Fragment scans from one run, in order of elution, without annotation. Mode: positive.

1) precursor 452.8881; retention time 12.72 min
<x>172.151 184.224 244.294 312.374 313.360 323.181 339.194 391.204 407.320 413.210 433.296 434.426 435.253 436.208</x>
<abundance>3.7 5.5 1.8 100.0 18.4 1.9 3.0 1.8 2.0 3.2 6.6 2.8 5.1 3.1</abundance>

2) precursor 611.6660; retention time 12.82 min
<x>293.197 297.181 298.181 299.174 300.177 301.193 315.150 317.189 333.154 334.185 335.203 337.174 593.231 595.300</x>
<abundance>97.8 65.6 21.5 85.2 18.8 54.9 18.7 20.0 100.0 23.5 64.1 37.9 18.9 29.3</abundance>

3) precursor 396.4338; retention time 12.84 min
<x>220.219 262.186 278.259 302.363 318.335 320.289 336.240 338.304 360.316 362.298 363.404 364.427 377.237 378.230</x>
<abundance>33.0 23.6 57.1 31.6 21.0 81.7 24.8 54.1 48.5 100.0 29.0 35.3 51.2 44.4</abundance>

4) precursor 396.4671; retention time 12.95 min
<x>310.144 354.191 360.330 362.410 364.324 372.253 372.888 373.257 373.458 373.866 374.082 374.764 374.973 377.269</x>
<abundance>60.7 100.0 16.0 30.0 13.9 76.0 57.4 38.2 23.3 28.8 15.3 14.6 14.7 34.0</abundance>

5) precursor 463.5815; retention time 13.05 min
<x>194.079 295.064 351.240 355.180 356.179 357.227 406.219 407.258 418.313 419.186 420.273 444.360 445.278 447.267</x>
<abundance>7.6 4.4 5.1 100.0 30.2 6.9 6.7 4.4 5.1 13.5 4.8 5.3 22.6 8.2</abundance>

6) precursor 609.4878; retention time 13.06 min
<x>297.179 298.184 309.211 313.169 315.170 317.222 318.197 331.188 333.231 334.200 335.202 336.204 591.297 592.323</x>
<abundance>31.3 9.0 10.2 7.1 11.8 45.8 9.0 11.0 61.4 8.0 100.0 18.4 19.0 6.8</abundance>

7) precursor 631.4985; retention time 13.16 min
<x>293.214 317.222 318.139 319.211 335.198 336.214 337.152 353.211 605.348 611.295 612.346 613.376 614.344 615.316</x>
<abundance>15.7 69.4 22.0 73.6 100.0 22.7 11.2 30.6 13.1 10.4 10.7 64.7 20.7 20.5</abundance>

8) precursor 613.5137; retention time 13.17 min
<x>299.191 300.164 301.285 317.252 318.232 319.248 333.178 334.198 335.190 336.158 337.220 338.197 590.924 594.345</x>
<abundance>39.6 9.6 6.6 10.5 4.5 3.9 27.6 6.2 100.0 11.8 52.3 10.5 4.1 5.7</abundance>

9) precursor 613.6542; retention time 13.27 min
<x>299.183 300.266 301.203 302.199 317.155 318.166 319.221 333.195 335.193 336.165 337.211 338.209 576.562 595.248</x>
<abundance>39.2 9.3 52.4 9.1 15.1 3.6 7.2 2.2 100.0 14.8 35.2 5.7 1.6 2.1</abundance>

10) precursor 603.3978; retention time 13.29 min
<x>291.022 292.048 293.177 317.225 335.203 336.024 415.305 416.329 567.387 584.361 585.195 585.406 586.246 587.340</x>
<abundance>100.0 15.6 11.0 4.9 6.3 2.4 13.4 6.4 3.6 8.0 23.4 6.1 7.9 7.5</abundance>

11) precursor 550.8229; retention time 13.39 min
<x>234.178 252.230 266.295 276.211 282.275 283.288 294.266 295.283 296.291 300.310 301.274 302.377 532.516 533.574</x>
<abundance>1.2 1.2 1.6 1.1 6.5 1.9 100.0 19.4 3.1 16.8 2.3 1.0 8.6 4.6</abundance>

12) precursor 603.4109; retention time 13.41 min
<x>291.016 292.047 293.177 317.192 335.209 337.235 415.233 416.317 561.040 561.362 567.294 584.384 585.314 586.312</x>
<abundance>72.8 11.5 22.5 12.8 21.4 17.3 14.6 10.7 19.9 22.6 12.0 27.1 100.0 25.9</abundance>

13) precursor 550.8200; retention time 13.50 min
<x>280.280 282.304 294.268 295.260 296.299 297.307 298.262 300.315 302.207 326.325 531.244 532.432 533.384 533.596</x>
<abundance>6.6 5.5 100.0 16.2 72.0 14.0 9.3 19.2 3.2 3.7 2.8 15.5 6.2 3.5</abundance>

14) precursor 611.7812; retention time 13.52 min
<x>283.299 293.181 299.183 300.177 315.179 317.213 318.220 333.217 334.187 335.220 336.224 337.160 595.333 596.258</x>
<abundance>2.2 5.0 16.3 3.5 10.4 34.5 5.7 33.5 4.9 100.0 17.0 4.3 12.2 3.0</abundance>

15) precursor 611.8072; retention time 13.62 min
<x>293.211 299.208 301.219 315.181 316.222 317.173 333.173 334.175 335.203 336.265 594.379 595.366</x>
<abundance>1.4 1.1 6.9 33.2 7.9 7.0 100.0 15.6 13.8 1.6 1.1 6.3</abundance>

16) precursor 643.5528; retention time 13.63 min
<x>315.189 333.222 334.250 335.145 349.054 365.201 366.191 367.205 609.385 624.304 625.080 625.305 626.417 627.295</x>
<abundance>21.6 100.0 18.6 6.2 6.4 28.4 7.0 6.1 7.0 7.8 6.1 27.5 10.1 11.5</abundance>

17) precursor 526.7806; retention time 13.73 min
<x>270.282 271.277 272.336 282.263 283.186 300.293 301.188 508.424 508.743 509.475</x>
<abundance>100.0 18.9 2.6 4.6 1.3 16.3 3.0 4.9 1.3 1.7</abundance>

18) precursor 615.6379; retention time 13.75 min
<x>301.228 302.220 317.195 318.112 319.189 320.241 335.232 337.201 338.195 339.264 553.340 597.333</x>
<abundance>52.6 13.9 3.5 1.4 14.5 2.1 5.5 100.0 19.2 3.2 1.1 1.2</abundance>

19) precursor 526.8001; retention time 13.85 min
<x>268.246 270.265 271.291 282.268 283.210 300.245 301.238 447.268 479.366 490.468 508.298 508.525 509.179 509.552</x>
<abundance>1.4 100.0 23.4 7.2 1.8 17.1 5.2 2.1 1.0 1.7 3.8 1.2 1.1 2.2</abundance>

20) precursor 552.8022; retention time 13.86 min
<x>252.257 265.192 270.296 282.289 296.285 297.318 298.300 300.288 301.266 302.197 449.371 533.209 534.506 535.477</x>
<abundance>1.6 1.4 1.2 5.4 100.0 19.3 1.5 16.4 1.9 1.1 1.2 1.0 8.5 1.7</abundance>

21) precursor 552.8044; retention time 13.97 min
<x>270.294 282.292 296.298 297.290 298.349 300.282 301.192 311.301 477.311 478.382 516.506 534.390 535.350 536.410</x>
<abundance>2.0 4.1 100.0 22.8 8.1 17.7 3.4 2.2 11.9 2.9 3.3 8.0 4.8 1.8</abundance>

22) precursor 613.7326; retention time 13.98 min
<x>301.181 302.238 315.208 317.206 318.178 319.223 333.203 334.263 335.207 336.193 337.151</x>
<abundance>7.7 2.0 3.8 34.5 4.8 5.4 11.5 3.0 100.0 19.3 1.8</abundance>

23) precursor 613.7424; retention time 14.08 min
<x>293.154 295.189 301.120 315.209 317.195 318.163 319.166 333.260 334.194 335.161 336.178 337.230 595.307 597.355</x>
<abundance>5.7 3.9 11.4 4.6 43.7 10.0 3.2 12.5 3.8 100.0 17.1 8.4 4.8 22.7</abundance>

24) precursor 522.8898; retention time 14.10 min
<x>151.087 227.064 268.068 268.323 270.321 272.331 298.360 299.316 391.236 395.396 482.061 501.165 503.236</x>
<abundance>1.2 1.1 1.2 1.5 87.2 2.0 100.0 22.0 1.5 1.0 1.0 1.1 1.8</abundance>

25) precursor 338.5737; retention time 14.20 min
<x>109.138 137.170 149.162 156.176 177.136 191.182 205.231 221.190 233.211 240.232 303.283 304.299 321.260 322.319</x>
<abundance>6.0 5.8 15.0 4.9 7.5 4.6 6.6 6.0 6.0 5.6 100.0 16.9 98.1 22.0</abundance>

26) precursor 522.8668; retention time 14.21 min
<x>269.222 270.310 271.031 271.288 291.200 298.306 351.170 365.415 382.241 419.211 477.203 504.399 505.407 521.241</x>
<abundance>5.6 80.0 9.6 9.4 9.0 100.0 5.6 5.7 6.6 23.3 5.7 14.0 7.7 5.9</abundance>

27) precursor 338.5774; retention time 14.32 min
<x>121.118 125.150 149.159 163.159 177.142 191.183 226.246 233.188 247.259 254.283 303.297 304.326 321.307 322.324</x>
<abundance>4.7 4.7 12.0 8.7 7.3 8.3 8.0 5.3 6.2 6.9 94.4 24.4 100.0 31.4</abundance>

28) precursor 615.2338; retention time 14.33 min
<x>295.187 317.212 318.273 319.226 320.226 333.212 334.165 335.193 336.211 337.201 595.385 597.349 598.360 613.396</x>
<abundance>3.1 62.0 15.4 96.0 21.3 100.0 17.2 58.6 8.6 5.6 9.4 15.0 4.9 9.4</abundance>

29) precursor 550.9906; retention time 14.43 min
<x>196.991 237.064 296.283 298.362 299.341 300.291 383.022 425.038 491.298 505.289 507.408 549.438</x>
<abundance>1.1 1.4 5.0 100.0 19.3 3.7 1.1 1.9 1.5 1.9 1.0 1.2</abundance>

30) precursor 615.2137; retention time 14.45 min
<x>317.232 318.129 319.211 331.157 333.200 334.166 335.183 336.137 337.166 339.290 356.960 557.377 597.373 613.394</x>
<abundance>100.0 27.3 42.2 36.6 83.7 16.2 55.5 11.3 15.4 15.6 12.6 27.3 13.6 25.5</abundance>

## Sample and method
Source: Fungi
Acquired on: amaZon X
Preparation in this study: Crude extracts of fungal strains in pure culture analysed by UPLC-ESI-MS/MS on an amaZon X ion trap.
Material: crude extract of pure fungal culture
Method: UPLC-ESI-MS/MS, amaZon X
Setting: root endosphere isolate
Data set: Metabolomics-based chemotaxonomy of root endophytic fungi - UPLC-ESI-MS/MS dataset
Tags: Endophytes, Fungi
MassIVE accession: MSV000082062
